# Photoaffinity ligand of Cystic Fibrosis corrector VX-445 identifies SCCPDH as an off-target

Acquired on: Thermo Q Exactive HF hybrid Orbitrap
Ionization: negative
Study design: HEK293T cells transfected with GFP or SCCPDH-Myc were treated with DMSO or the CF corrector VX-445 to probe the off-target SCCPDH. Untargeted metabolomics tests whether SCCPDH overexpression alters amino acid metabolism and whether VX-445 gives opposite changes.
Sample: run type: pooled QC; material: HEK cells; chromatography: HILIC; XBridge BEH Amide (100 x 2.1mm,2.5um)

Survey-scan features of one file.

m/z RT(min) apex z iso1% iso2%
445.200 2.13 3.2e4 - - -
106.041 2.14 1.2e5 - - -
160.935 2.14 4.7e4 - - -
135.010 2.14 7.4e4 - - -
80.965 2.14 4.2e4 - - -
286.091 2.15 5.8e4 - - -
146.082 2.15 4.6e4 - - -
87.009 2.15 3.3e4 - - -
288.107 2.15 9.4e4 - - -
332.114 2.15 7.8e4 1 27 -
331.118 2.15 4.8e4 - - -
287.111 2.15 4.7e4 - - -
151.022 2.15 3.4e4 - - -
104.021 2.16 1.6e5 - - -
243.103 2.16 7.2e4 1 18 41
106.041 2.16 1.1e5 - - -
130.016 2.18 1.4e5 - - -
103.040 2.19 8.6e4 - - -
176.023 2.19 3.5e4 - - -
134.013 2.19 3.3e4 - - -
220.029 2.20 4.4e4 - - -
217.050 2.21 5.0e4 - - -
98.061 2.21 3.0e4 - - -
176.038 2.22 1.6e5 1 9 -
132.015 2.22 1.2e5 - - -
220.029 2.22 5.5e4 - - -
203.015 2.22 1.7e5 - - -
135.010 2.22 1.3e5 - - -
246.026 2.22 6.4e4 - - -
129.020 2.22 4.6e4 - - -
150.026 2.22 4.0e4 - - -
306.045 2.22 3.6e4 - - -
177.019 2.23 7.0e4 - - -
231.016 2.23 3.6e4 - - -
116.999 2.23 3.4e4 - - -
106.041 2.23 2.2e5 - - -
202.019 2.23 1.7e5 - - -
218.031 2.23 1.4e5 - - -
157.015 2.23 9.5e4 - - -
216.054 2.23 3.7e4 - - -
133.011 2.24 2.3e5 1 13 -
130.017 2.24 1.7e5 1 9 -
219.027 2.24 9.8e4 - - -
247.022 2.24 4.7e4 - - -
223.021 2.24 3.6e4 - - -
232.012 2.24 1.3e5 - - -
247.028 2.24 1.1e5 - - -
261.042 2.24 6.7e4 - - -
207.009 2.24 3.6e4 - - -
233.009 2.25 1.6e5 - - -
221.026 2.25 5.8e4 - - -
207.018 2.25 3.1e4 - - -
130.016 2.25 1.7e5 - - -
217.035 2.25 6.5e4 - - -
133.009 2.25 3.9e4 - - -
166.050 2.26 1.0e5 - - -
263.035 2.26 8.0e4 - - -
201.023 2.26 6.5e4 - - -
176.023 2.26 6.0e4 - - -
174.024 2.26 4.9e4 - - -
276.020 2.26 3.3e4 - - -
277.016 2.26 3.0e4 - - -
526.166 2.27 1.6e5 1 33 -
262.038 2.27 1.0e5 - - -
151.022 2.27 7.6e4 - - -
175.020 2.27 5.2e4 - - -
103.024 2.27 3.6e4 - - -
245.030 2.27 3.5e4 - - -
89.005 2.27 1.2e5 - - -
137.035 2.28 3.0e4 - - -
88.009 2.28 3.1e4 - - -
89.024 2.29 2.0e5 - - -
106.041 2.29 9.0e4 - - -
116.035 2.29 8.2e4 - - -
220.028 2.30 4.2e4 - - -
573.391 2.30 1.8e5 1 36 -
220.065 2.30 3.0e4 - - -
231.030 2.32 1.3e5 - - -
73.029 2.32 4.5e4 - - -
124.121 2.33 6.3e4 - - -
220.029 2.33 3.3e4 - - -
230.033 2.34 8.7e4 - - -
117.019 2.34 9.6e4 - - -
106.041 2.34 1.3e5 - - -
132.012 2.35 3.2e4 - - -
178.018 2.36 4.6e4 - - -
135.010 2.37 9.5e4 - - -
179.014 2.38 5.9e4 - - -
203.055 2.38 3.2e4 - - -
106.041 2.38 1.1e5 - - -
160.841 2.39 4.4e4 - - -
162.839 2.40 4.3e4 - - -
171.047 2.40 3.0e4 - - -
201.042 2.41 8.5e4 - - -
246.045 2.41 5.6e4 - - -
247.042 2.41 4.8e4 - - -
159.027 2.42 1.4e5 - - -
173.045 2.42 6.7e4 - - -
171.946 2.42 4.6e4 - - -
133.031 2.42 1.0e5 - - -
275.056 2.42 8.6e4 - - -
158.031 2.42 7.8e4 - - -
237.005 2.42 6.8e4 - - -
274.060 2.42 6.6e4 - - -
177.038 2.42 5.9e4 - - -
179.034 2.42 4.7e4 - - -
232.936 2.42 4.6e4 - - -
236.009 2.42 3.7e4 - - -
243.068 2.42 3.0e4 - - -
231.049 2.43 3.7e4 - - -
229.936 2.43 3.0e4 - - -
233.044 2.44 1.5e5 - - -
232.048 2.44 7.9e4 - - -
162.998 2.44 4.1e4 - - -
145.050 2.44 1.1e5 - - -
155.951 2.44 6.6e4 - - -
144.959 2.44 4.5e4 - - -
239.003 2.44 3.1e4 - - -
160.029 2.45 8.4e4 - - -
134.030 2.45 4.8e4 - - -
325.008 2.46 6.7e4 - - -
448.181 2.47 1.7e5 - - -
447.184 2.47 1.0e5 - - -
236.971 2.47 6.3e4 - - -
420.148 2.47 6.1e4 - - -
221.012 2.48 1.5e5 - - -
192.998 2.48 1.2e5 - - -
485.338 2.48 7.5e4 - - -
229.952 2.48 1.3e5 - - -
226.995 2.48 7.6e4 - - -
188.049 2.49 9.9e4 - - -
358.995 2.49 8.0e4 - - -
144.991 2.49 6.9e4 - - -
299.056 2.49 5.3e4 - - -
333.018 2.49 5.0e4 - - -
885.551 2.50 1.6e5 - - -
89.232 2.50 1.3e5 - - -
234.976 2.50 1.1e5 - - -
174.059 2.50 8.3e4 - - -
431.016 2.50 6.3e4 - - -
323.006 2.51 1.0e5 - - -
788.546 2.51 9.5e4 - - -
209.004 2.51 7.9e4 - - -
760.514 2.52 1.6e5 - - -
351.009 2.52 7.6e4 - - -
307.002 2.52 5.8e4 - - -
373.011 2.53 1.1e5 - - -
103.003 2.53 1.1e5 - - -
308.998 2.53 8.8e4 - - -
339.008 2.53 7.0e4 - - -
202.041 2.53 5.7e4 - - -
886.555 2.54 7.4e4 - - -
463.003 2.54 6.3e4 - - -
319.002 2.54 6.2e4 - - -
413.007 2.54 6.2e4 - - -
188.949 2.54 7.8e4 - - -
355.020 2.55 9.2e4 - - -
437.023 2.55 7.2e4 - - -
276.992 2.55 6.8e4 - - -
88.817 2.56 1.7e5 - - -
89.232 2.56 1.5e5 - - -
367.003 2.56 5.3e4 - - -
385.011 2.56 4.6e4 - - -
291.008 2.57 1.2e5 - - -
252.088 2.57 9.6e4 - - -
335.014 2.57 5.0e4 - - -
192.989 2.57 4.3e4 - - -
451.003 2.57 4.8e4 - - -
433.012 2.57 5.7e4 - - -
331.002 2.57 4.3e4 - - -
186.993 2.57 3.4e4 - - -
99.926 2.58 8.0e4 - - -
218.988 2.58 4.9e4 - - -
449.006 2.58 4.5e4 - - -
443.015 2.58 4.4e4 - - -
413.025 2.58 3.6e4 - - -
453.019 2.58 3.4e4 - - -
387.026 2.58 5.8e4 - - -
150.055 2.58 5.5e4 - - -
389.006 2.58 4.6e4 - - -
320.998 2.58 4.5e4 - - -
417.017 2.58 3.9e4 - - -
479.015 2.58 3.7e4 - - -
239.004 2.58 3.5e4 - - -
168.066 2.59 1.9e5 - - -
383.015 2.59 6.7e4 - - -
403.022 2.59 4.9e4 - - -
244.968 2.59 4.5e4 - - -
399.009 2.59 5.3e4 - - -
465.018 2.59 5.2e4 - - -
365.006 2.59 4.1e4 - - -
461.025 2.59 3.1e4 - - -
341.004 2.59 8.3e4 - - -
833.520 2.59 4.7e4 - - -
186.050 2.59 4.6e4 - - -
417.000 2.59 4.6e4 - - -
371.015 2.59 3.9e4 - - -
466.996 2.59 3.8e4 - - -
395.014 2.59 3.4e4 - - -
411.010 2.59 3.3e4 - - -
